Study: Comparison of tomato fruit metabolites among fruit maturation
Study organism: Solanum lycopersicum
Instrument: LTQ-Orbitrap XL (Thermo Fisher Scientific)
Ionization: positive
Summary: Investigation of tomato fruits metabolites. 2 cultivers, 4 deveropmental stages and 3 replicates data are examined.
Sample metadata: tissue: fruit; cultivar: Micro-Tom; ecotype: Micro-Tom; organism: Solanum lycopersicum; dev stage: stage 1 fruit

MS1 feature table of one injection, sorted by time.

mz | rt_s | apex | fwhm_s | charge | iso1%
557.763 | 1338 | 2.8e4 | 12 | - | -
781.329 | 1340 | 1.2e5 | 15 | 1 | 41
679.298 | 1340 | 7.2e4 | 10 | 1 | 33
677.282 | 1340 | 5.4e4 | 13 | 1 | 44
235.186 | 1340 | 3.0e4 | 19 | - | -
541.299 | 1342 | 2.6e5 | 11 | 2 | 59
1064.564 | 1342 | 6.7e4 | 11 | 1 | 51
898.480 | 1342 | 5.0e4 | 11 | 1 | 63
1082.575 | 1342 | 4.3e4 | 11 | 1 | 54
686.266 | 1342 | 4.1e4 | 11 | - | -
235.175 | 1342 | 2.9e4 | 20 | - | -
678.370 | 1344 | 2.8e4 | 15 | 1 | 32
1123.678 | 1345 | 3.0e4 | 186 | - | -
460.272 | 1347 | 2.1e5 | 9 | 2 | 51
416.352 | 1347 | 1.8e5 | 13 | 1 | 27
100.279 | 1347 | 5.3e4 | 8 | - | -
740.458 | 1347 | 4.7e4 | 11 | 1 | 41
920.525 | 1347 | 4.3e4 | 8 | 1 | 65
1032.537 | 1347 | 3.8e4 | 11 | 1 | 63
420.259 | 1347 | 2.9e4 | 46 | - | -
370.733 | 1347 | 2.7e4 | 9 | - | -
525.286 | 1349 | 1.2e5 | 11 | 2 | 65
1232.627 | 1349 | 5.5e4 | 9 | 1 | 56
560.307 | 1349 | 2.9e4 | 15 | - | -
577.309 | 1351 | 2.6e5 | 15 | 1 | 19
723.334 | 1351 | 4.1e4 | 10 | 1 | 45
247.133 | 1353 | 2.1e5 | 16 | 1 | 18
407.733 | 1353 | 1.6e5 | 11 | 2 | 38
265.143 | 1353 | 1.6e5 | 16 | 1 | 15
576.301 | 1353 | 7.4e4 | 14 | 2 | 54
566.273 | 1353 | 6.4e4 | 14 | 2 | 45
592.385 | 1353 | 3.1e4 | 9 | - | -
488.759 | 1354 | 1.5e5 | 9 | 2 | 45
123.285 | 1354 | 1.4e5 | 9 | - | -
392.727 | 1354 | 1.3e5 | 9 | 2 | 42
259.081 | 1354 | 8.5e4 | 11 | - | -
115.039 | 1354 | 5.5e4 | 9 | - | -
589.762 | 1354 | 3.7e4 | 8 | 2 | 40
588.768 | 1354 | 3.2e4 | 5 | - | -
123.396 | 1354 | 3.0e4 | 9 | - | -
123.173 | 1355 | 2.5e5 | 11 | - | -
946.501 | 1355 | 1.7e5 | 12 | 1 | 53
487.166 | 1355 | 1.4e5 | 12 | 1 | 15
619.208 | 1355 | 1.3e5 | 9 | 1 | 26
326.706 | 1355 | 1.0e5 | 9 | 2 | 36
581.739 | 1355 | 8.7e4 | 9 | 2 | 56
596.757 | 1355 | 6.9e4 | 9 | 2 | 53
282.170 | 1355 | 6.7e4 | 14 | - | -
576.762 | 1355 | 6.5e4 | 12 | 2 | 48
784.448 | 1355 | 6.4e4 | 9 | 1 | 30
241.071 | 1355 | 6.1e4 | 9 | - | -
563.809 | 1355 | 4.8e4 | 8 | - | -
382.838 | 1355 | 4.4e4 | 11 | 3 | 54
199.000 | 1355 | 4.0e4 | 25 | - | -
255.159 | 1355 | 3.1e4 | 183 | - | -
565.771 | 1357 | 1.5e5 | 12 | 1 | 19
577.811 | 1357 | 1.5e5 | 17 | 1 | 16
581.236 | 1357 | 7.1e4 | 12 | - | -
563.314 | 1357 | 6.2e4 | 9 | 2 | 52
457.143 | 1357 | 3.5e4 | 10 | - | -
652.443 | 1357 | 3.0e4 | 12 | - | -
552.280 | 1358 | 4.7e4 | 11 | - | -
288.253 | 1358 | 4.5e4 | 22 | - | -
573.758 | 1360 | 1.2e5 | 9 | 2 | 50
327.415 | 1360 | 3.9e4 | 5 | - | -
198.999 | 1360 | 3.5e4 | 17 | - | -
841.277 | 1360 | 3.5e4 | 7 | - | -
414.337 | 1361 | 1.1e5 | 10 | 1 | 25
738.442 | 1361 | 6.0e4 | 10 | 1 | 29
570.302 | 1361 | 3.5e4 | 13 | 2 | 75
284.128 | 1361 | 3.4e4 | 12 | - | -
369.725 | 1361 | 3.3e4 | 9 | - | -
100.055 | 1362 | 2.7e5 | 10 | - | -
459.264 | 1362 | 2.2e5 | 9 | 2 | 54
100.167 | 1362 | 1.4e5 | 10 | - | -
534.291 | 1362 | 6.3e4 | 10 | 2 | 47
504.280 | 1362 | 4.4e4 | 12 | 1 | 23
195.088 | 1364 | 2.4e5 | 116 | - | -
898.480 | 1364 | 1.7e5 | 10 | 1 | 49
716.398 | 1364 | 5.2e4 | 11 | 2 | 71
1050.548 | 1364 | 4.4e4 | 10 | 1 | 52
1044.538 | 1367 | 2.8e5 | 10 | 1 | 60
588.389 | 1367 | 2.2e5 | 10 | 1 | 35
1008.537 | 1367 | 3.5e4 | 11 | 1 | 65
545.302 | 1367 | 2.8e4 | 10 | - | -
531.286 | 1368 | 2.1e5 | 11 | 2 | 62
558.255 | 1368 | 4.1e4 | 11 | - | -
1102.601 | 1368 | 2.8e4 | 8 | - | -
426.336 | 1368 | 2.8e4 | 13 | - | -
429.300 | 1370 | 2.2e5 | 11 | 1 | 30
789.427 | 1370 | 1.7e5 | 11 | 1 | 42
447.310 | 1370 | 9.6e4 | 11 | 1 | 28
105.720 | 1370 | 9.3e4 | 11 | - | -
771.416 | 1370 | 9.0e4 | 11 | 1 | 44
411.289 | 1370 | 7.7e4 | 10 | 1 | 31
238.071 | 1370 | 7.4e4 | 142 | - | -
627.374 | 1370 | 5.4e4 | 10 | 1 | 34
105.832 | 1370 | 4.2e4 | 8 | - | -
1004.391 | 1370 | 3.3e4 | 11 | 1 | 93
634.395 | 1370 | 2.8e4 | 11 | - | -
1010.535 | 1372 | 7.7e4 | 8 | 2 | 117
442.265 | 1372 | 5.1e4 | 11 | - | -
609.363 | 1372 | 4.6e4 | 11 | - | -
933.469 | 1372 | 3.5e4 | 10 | 1 | 58
436.754 | 1373 | 2.1e5 | 11 | 2 | 54
517.780 | 1373 | 1.5e5 | 11 | 2 | 65
370.733 | 1373 | 1.1e5 | 11 | 2 | 33
546.291 | 1373 | 9.6e4 | 13 | 2 | 42
114.951 | 1373 | 9.3e4 | 11 | - | -
619.208 | 1373 | 8.2e4 | 11 | 1 | 24
1053.066 | 1373 | 8.1e4 | 8 | 1 | 39
872.500 | 1373 | 7.5e4 | 10 | 1 | 43
434.363 | 1373 | 5.6e4 | 11 | 1 | 21
355.727 | 1373 | 5.4e4 | 10 | 2 | 29
544.739 | 1373 | 5.4e4 | 8 | 2 | 51
539.762 | 1373 | 4.7e4 | 10 | 2 | 48
115.062 | 1373 | 4.5e4 | 8 | - | -
544.236 | 1373 | 4.5e4 | 11 | - | -
289.706 | 1373 | 4.0e4 | 8 | - | -
115.039 | 1373 | 3.2e4 | 11 | - | -
539.301 | 1373 | 2.9e4 | 10 | 2 | 71
540.309 | 1375 | 1.3e5 | 13 | 2 | 49
528.771 | 1375 | 7.6e4 | 11 | 2 | 61
451.759 | 1375 | 7.3e4 | 11 | 2 | 41
771.370 | 1375 | 6.9e4 | 10 | 2 | 82
559.756 | 1375 | 5.4e4 | 8 | 2 | 54
710.447 | 1375 | 3.5e4 | 11 | - | -
526.277 | 1376 | 2.8e4 | 10 | - | -
903.256 | 1378 | 7.1e4 | 10 | 1 | 40
235.184 | 1378 | 6.3e4 | 10 | - | -
536.758 | 1378 | 6.1e4 | 15 | 2 | 61
235.175 | 1378 | 4.2e4 | 18 | - | -
376.046 | 1378 | 3.2e4 | 15 | - | -
609.297 | 1378 | 3.0e4 | 5 | - | -
896.464 | 1380 | 1.2e5 | 14 | 1 | 44
560.306 | 1380 | 2.7e4 | 14 | - | -
468.270 | 1382 | 3.6e4 | 14 | 2 | 56
695.292 | 1383 | 1.0e5 | 16 | 1 | 32
538.218 | 1383 | 6.4e4 | 18 | 1 | 30
1083.559 | 1383 | 4.8e4 | 9 | 1 | 54
432.347 | 1383 | 4.8e4 | 13 | - | -
920.512 | 1383 | 4.1e4 | 13 | - | -
677.282 | 1383 | 3.2e4 | 16 | 1 | 38
909.302 | 1391 | 2.7e4 | 11 | 1 | 61
569.312 | 1392 | 1.3e5 | 13 | 2 | 55
1092.559 | 1392 | 1.3e5 | 9 | 1 | 66
546.783 | 1392 | 7.7e4 | 11 | 2 | 80
235.176 | 1392 | 3.9e4 | 28 | - | -
326.116 | 1392 | 3.7e4 | 13 | - | -
798.463 | 1392 | 3.2e4 | 9 | - | -
465.756 | 1394 | 1.3e5 | 11 | 1 | 14
399.735 | 1394 | 5.2e4 | 13 | 2 | 38
564.302 | 1394 | 4.8e4 | 13 | 2 | 66
557.774 | 1394 | 3.8e4 | 15 | - | -
480.762 | 1394 | 3.7e4 | 13 | 2 | 58
565.761 | 1394 | 3.4e4 | 11 | 2 | 63
624.322 | 1394 | 3.3e4 | 9 | - | -
573.239 | 1394 | 3.2e4 | 7 | 2 | 104
104.167 | 1396 | 6.2e4 | 11 | - | -
813.245 | 1396 | 3.8e4 | 9 | 1 | 36
738.442 | 1396 | 3.4e4 | 7 | - | -
1050.548 | 1396 | 3.2e4 | 9 | 1 | 57
546.309 | 1398 | 5.9e4 | 13 | 2 | 62
951.313 | 1398 | 5.7e4 | 11 | 1 | 44
534.291 | 1398 | 4.4e4 | 15 | 2 | 37
199.006 | 1398 | 3.0e4 | 18 | - | -
288.253 | 1400 | 7.0e4 | 11 | 1 | 20
428.352 | 1400 | 5.8e4 | 13 | - | -
116.284 | 1400 | 2.8e4 | 10 | - | -
500.213 | 1402 | 7.5e4 | 12 | - | -
566.277 | 1402 | 6.5e4 | 10 | 2 | 56
772.266 | 1402 | 3.0e4 | 10 | - | -
621.336 | 1406 | 3.5e4 | 19 | 2 | 73
607.320 | 1407 | 2.3e5 | 17 | 2 | 62
598.807 | 1407 | 1.3e5 | 12 | 2 | 63
1196.606 | 1407 | 4.0e4 | 12 | 1 | 44
440.213 | 1407 | 3.1e4 | 12 | - | -
517.780 | 1407 | 3.0e4 | 12 | 2 | 56
442.280 | 1409 | 6.1e4 | 13 | - | -
525.286 | 1409 | 3.2e4 | 17 | 2 | 34
690.344 | 1413 | 1.9e5 | 12 | 2 | 70
923.282 | 1413 | 1.6e5 | 11 | 1 | 44
1362.654 | 1413 | 1.0e5 | 12 | 1 | 72
672.825 | 1413 | 7.2e4 | 12 | 2 | 77
906.506 | 1413 | 6.9e4 | 12 | 1 | 46
889.480 | 1413 | 6.8e4 | 12 | 1 | 50
681.831 | 1413 | 4.5e4 | 12 | 2 | 75
871.469 | 1413 | 4.4e4 | 12 | 1 | 48
727.426 | 1413 | 4.0e4 | 10 | - | -
709.416 | 1413 | 3.9e4 | 10 | - | -
847.229 | 1415 | 1.6e5 | 12 | 1 | 44
580.296 | 1415 | 3.0e4 | 10 | - | -
314.139 | 1417 | 2.2e5 | 14 | 1 | 15
199.012 | 1421 | 3.7e4 | 33 | - | -
431.315 | 1423 | 7.1e4 | 12 | 1 | 27
624.265 | 1423 | 4.5e4 | 12 | - | -
346.222 | 1423 | 2.9e4 | 108 | - | -
1262.638 | 1425 | 3.4e4 | 10 | 1 | 50
638.281 | 1427 | 2.5e5 | 12 | 1 | 28
622.817 | 1427 | 8.3e4 | 14 | 2 | 53
629.807 | 1427 | 3.6e4 | 10 | 2 | 52
530.260 | 1427 | 3.0e4 | 10 | - | -
1098.569 | 1429 | 5.4e4 | 8 | 1 | 57
555.296 | 1429 | 3.1e4 | 12 | - | -
607.265 | 1431 | 1.7e5 | 192 | - | -
1228.597 | 1431 | 4.8e4 | 12 | 1 | 54
1030.522 | 1431 | 3.8e4 | 14 | 1 | 57
524.278 | 1433 | 3.3e4 | 12 | - | -
533.283 | 1433 | 2.9e4 | 46 | 2 | 61
622.325 | 1433 | 2.7e4 | 12 | - | -
256.082 | 1435 | 4.3e4 | 107 | - | -
374.196 | 1437 | 8.6e4 | 14 | 1 | 20
611.160 | 1437 | 6.6e4 | 10 | - | -
592.314 | 1437 | 6.0e4 | 14 | 2 | 72
442.280 | 1437 | 4.5e4 | 14 | 1 | 31
819.415 | 1439 | 6.9e4 | 206 | - | -
707.400 | 1439 | 3.0e4 | 8 | - | -
1360.638 | 1441 | 2.7e5 | 12 | 1 | 70
689.336 | 1441 | 2.3e5 | 12 | 2 | 67
904.490 | 1441 | 2.0e5 | 12 | 1 | 48
575.358 | 1441 | 7.6e4 | 12 | 1 | 36
742.437 | 1441 | 6.1e4 | 12 | 1 | 44
705.349 | 1441 | 5.5e4 | 12 | 2 | 58
614.328 | 1441 | 5.0e4 | 12 | 2 | 71
869.453 | 1441 | 4.8e4 | 10 | 1 | 45
413.305 | 1441 | 4.3e4 | 12 | - | -
699.269 | 1441 | 3.2e4 | 8 | - | -
395.294 | 1441 | 3.1e4 | 10 | - | -
151.096 | 1445 | 5.0e4 | 195 | - | -
382.029 | 1447 | 6.4e4 | 1138 | - | -
1118.723 | 1449 | 2.0e5 | 181 | 1 | 74
1101.696 | 1449 | 1.6e5 | 177 | 1 | 64
608.268 | 1449 | 5.6e4 | 181 | - | -
834.407 | 1449 | 5.3e4 | 105 | - | -
599.322 | 1449 | 4.3e4 | 10 | 2 | 52
235.175 | 1451 | 3.4e4 | 22 | - | -
1347.643 | 1451 | 3.1e4 | 14 | 1 | 77
606.804 | 1451 | 2.8e4 | 34 | - | -
891.495 | 1452 | 2.8e5 | 14 | 1 | 46
682.838 | 1452 | 2.5e5 | 12 | 2 | 66
729.442 | 1452 | 1.6e5 | 12 | 1 | 38
741.442 | 1452 | 4.3e4 | 16 | 1 | 39
908.524 | 1452 | 4.3e4 | 10 | 1 | 59
1230.612 | 1454 | 2.3e5 | 12 | 1 | 63
818.914 | 1454 | 1.5e5 | 453 | - | -
672.825 | 1454 | 1.3e5 | 26 | 2 | 68
311.995 | 1454 | 1.2e5 | 1144 | - | -
688.838 | 1454 | 1.2e5 | 22 | - | -
903.496 | 1454 | 7.6e4 | 20 | - | -
593.368 | 1454 | 5.6e4 | 12 | - | -
431.316 | 1454 | 3.7e4 | 12 | - | -
611.379 | 1454 | 3.5e4 | 10 | - | -
1394.681 | 1454 | 2.9e4 | 16 | 1 | 71
773.432 | 1454 | 2.8e4 | 8 | - | -
466.265 | 1456 | 1.1e5 | 14 | 1 | 23
1098.570 | 1456 | 5.6e4 | 10 | 1 | 49
534.291 | 1456 | 2.7e4 | 26 | - | -
613.302 | 1458 | 1.6e5 | 10 | 2 | 72
611.287 | 1458 | 1.3e5 | 449 | - | -
652.406 | 1458 | 6.6e4 | 12 | - | -
311.001 | 1458 | 5.3e4 | 801 | - | -
344.149 | 1458 | 4.3e4 | 12 | - | -
752.422 | 1458 | 3.8e4 | 10 | - | -
1054.507 | 1461 | 1.2e5 | 10 | 1 | 51
1030.522 | 1461 | 1.2e5 | 12 | 1 | 67
563.294 | 1461 | 5.4e4 | 12 | 2 | 75
812.419 | 1461 | 2.9e4 | 54 | - | -
1037.481 | 1461 | 2.7e4 | 8 | - | -
574.374 | 1463 | 1.2e5 | 12 | 1 | 33
524.278 | 1463 | 9.2e4 | 12 | 2 | 45
1327.617 | 1463 | 7.4e4 | 28 | 1 | 70
902.512 | 1463 | 4.6e4 | 14 | - | -
693.277 | 1463 | 4.3e4 | 12 | - | -
199.011 | 1463 | 3.8e4 | 22 | - | -
684.302 | 1463 | 3.2e4 | 12 | 2 | 108
625.831 | 1463 | 2.9e4 | 24 | - | -
577.373 | 1465 | 1.6e5 | 12 | 1 | 31
709.416 | 1465 | 1.1e5 | 16 | 1 | 42
692.290 | 1465 | 8.8e4 | 12 | 2 | 82
700.277 | 1465 | 8.4e4 | 12 | 2 | 54
708.286 | 1465 | 7.3e4 | 12 | 2 | 83
595.384 | 1465 | 7.2e4 | 12 | 1 | 45
100.723 | 1465 | 7.2e4 | 12 | - | -
692.822 | 1465 | 6.9e4 | 12 | 2 | 61
1197.590 | 1465 | 6.4e4 | 20 | - | -
1363.157 | 1465 | 6.3e4 | 8 | 1 | 82
703.813 | 1465 | 5.5e4 | 12 | 2 | 56
723.807 | 1465 | 4.8e4 | 10 | 2 | 59
151.407 | 1465 | 4.6e4 | 8 | - | -
397.310 | 1465 | 4.5e4 | 12 | - | -
692.349 | 1465 | 4.4e4 | 8 | - | -
739.426 | 1465 | 4.1e4 | 12 | - | -
681.830 | 1465 | 3.9e4 | 10 | 2 | 50
1345.628 | 1465 | 3.7e4 | 8 | - | -
151.518 | 1465 | 2.9e4 | 8 | - | -
100.835 | 1465 | 2.8e4 | 8 | - | -
1068.559 | 1465 | 2.7e4 | 14 | - | -
600.804 | 1467 | 5.8e4 | 10 | 2 | 51
472.342 | 1469 | 1.5e5 | 10 | 1 | 34
607.812 | 1469 | 6.8e4 | 23 | 2 | 62
1232.624 | 1469 | 6.3e4 | 26 | 1 | 67
625.331 | 1469 | 5.6e4 | 16 | - | -
464.749 | 1469 | 4.1e4 | 11 | 2 | 42
545.775 | 1469 | 3.1e4 | 10 | 2 | 87
378.045 | 1469 | 2.9e4 | 87 | - | -
121.172 | 1471 | 2.8e4 | 8 | - | -
693.297 | 1473 | 3.1e4 | 36 | - | -
496.275 | 1473 | 2.9e4 | 14 | - | -
711.432 | 1475 | 1.2e5 | 21 | 1 | 36
417.336 | 1475 | 4.1e4 | 18 | - | -
579.389 | 1475 | 2.8e4 | 18 | 1 | 34
683.846 | 1477 | 2.7e5 | 10 | 2 | 71
893.511 | 1477 | 2.5e5 | 10 | 1 | 52
1365.672 | 1477 | 1.8e5 | 22 | 1 | 53
691.852 | 1477 | 1.8e5 | 23 | 2 | 45
1329.633 | 1477 | 1.7e5 | 21 | 1 | 67
526.785 | 1477 | 1.2e5 | 12 | 2 | 68
720.344 | 1477 | 3.6e4 | 15 | - | -
459.264 | 1477 | 3.6e4 | 9 | - | -
731.458 | 1478 | 1.4e5 | 10 | 1 | 41
309.004 | 1478 | 6.2e4 | 1046 | - | -
540.612 | 1478 | 6.1e4 | 79 | - | -
834.909 | 1478 | 5.5e4 | 163 | - | -
1044.538 | 1478 | 3.3e4 | 8 | - | -
1349.659 | 1478 | 2.9e4 | 6 | 1 | 76
636.314 | 1478 | 2.8e4 | 8 | - | -
594.291 | 1478 | 2.8e4 | 8 | - | -
1066.543 | 1480 | 4.7e4 | 10 | 1 | 69
531.286 | 1480 | 3.6e4 | 6 | - | -
327.419 | 1480 | 3.2e4 | 8 | - | -
1122.570 | 1481 | 1.4e5 | 15 | 1 | 54
923.617 | 1481 | 5.2e4 | 10 | 2 | 135
923.367 | 1481 | 3.7e4 | 12 | - | -
691.775 | 1481 | 2.8e4 | 16 | 2 | 112
570.302 | 1482 | 2.6e5 | 16 | 2 | 67
638.281 | 1482 | 7.0e4 | 12 | - | -
539.803 | 1484 | 1.1e5 | 17 | - | -
538.293 | 1484 | 1.1e5 | 14 | 2 | 54
923.867 | 1484 | 8.5e4 | 8 | 2 | 77
295.107 | 1485 | 9.6e4 | 6 | - | -
571.305 | 1485 | 6.7e4 | 13 | - | -
1033.476 | 1485 | 6.4e4 | 9 | - | -
1198.603 | 1485 | 6.3e4 | 10 | 2 | 86
199.014 | 1485 | 5.8e4 | 8 | - | -
907.287 | 1485 | 4.8e4 | 9 | - | -
363.158 | 1485 | 4.5e4 | 8 | - | -
551.754 | 1485 | 4.0e4 | 10 | - | -
235.185 | 1485 | 3.9e4 | 33 | - | -
577.504 | 1485 | 3.9e4 | 10 | - | -
689.029 | 1485 | 3.0e4 | 8 | - | -
577.603 | 1485 | 2.9e4 | 11 | - | -
199.029 | 1485 | 2.8e4 | 17 | - | -
527.763 | 1486 | 2.9e5 | 14 | 2 | 69
114.950 | 1486 | 2.2e5 | 11 | - | -
354.719 | 1486 | 2.1e5 | 13 | 2 | 50
543.731 | 1486 | 1.7e5 | 10 | 2 | 45
558.749 | 1486 | 1.6e5 | 13 | 2 | 54
708.432 | 1486 | 1.5e5 | 13 | 1 | 41
1033.507 | 1486 | 1.5e5 | 10 | - | -
525.799 | 1486 | 1.3e5 | 8 | - | -
288.698 | 1486 | 1.1e5 | 14 | 2 | 32
1033.578 | 1486 | 1.0e5 | 11 | 1 | 28
577.407 | 1486 | 9.5e4 | 8 | - | -
144.098 | 1486 | 8.9e4 | 10 | - | -
258.135 | 1486 | 7.1e4 | 11 | - | -
327.435 | 1486 | 5.7e4 | 20 | - | -
131.322 | 1486 | 5.2e4 | 13 | - | -
552.256 | 1486 | 5.0e4 | 6 | - | -
577.465 | 1486 | 4.4e4 | 10 | - | -
295.093 | 1486 | 4.2e4 | 9 | - | -
577.488 | 1486 | 3.8e4 | 13 | - | -
550.760 | 1486 | 3.7e4 | 10 | 2 | 82
577.581 | 1486 | 3.4e4 | 13 | - | -
144.348 | 1486 | 3.3e4 | 9 | - | -
577.566 | 1486 | 3.0e4 | 10 | - | -
131.447 | 1486 | 3.0e4 | 11 | - | -
309.987 | 1486 | 2.7e4 | 10 | - | -
579.399 | 1487 | 2.2e5 | 9 | 1 | 10
543.228 | 1487 | 1.4e5 | 10 | 1 | 53
538.754 | 1487 | 1.4e5 | 11 | 2 | 56
295.097 | 1487 | 6.7e4 | 8 | - | -
357.500 | 1487 | 6.7e4 | 14 | 3 | 73
566.735 | 1487 | 4.9e4 | 10 | 2 | 37
362.824 | 1487 | 3.8e4 | 14 | - | -
325.107 | 1487 | 3.4e4 | 5 | - | -
258.386 | 1487 | 3.4e4 | 13 | - | -
115.061 | 1487 | 3.2e4 | 9 | - | -
133.050 | 1487 | 3.1e4 | 9 | - | -
577.614 | 1487 | 3.1e4 | 10 | - | -
274.092 | 1487 | 2.9e4 | 13 | - | -
539.301 | 1489 | 2.0e5 | 17 | 1 | 25
576.413 | 1489 | 9.8e4 | 11 | - | -
528.751 | 1489 | 4.9e4 | 9 | - | -
435.733 | 1489 | 4.3e4 | 9 | - | -
577.295 | 1489 | 3.5e4 | 9 | - | -
189.746 | 1489 | 3.3e4 | 13 | - | -
1032.406 | 1489 | 3.2e4 | 10 | - | -
576.274 | 1489 | 3.0e4 | 8 | - | -
327.424 | 1490 | 6.3e4 | 18 | - | -
1032.461 | 1490 | 5.5e4 | 14 | - | -
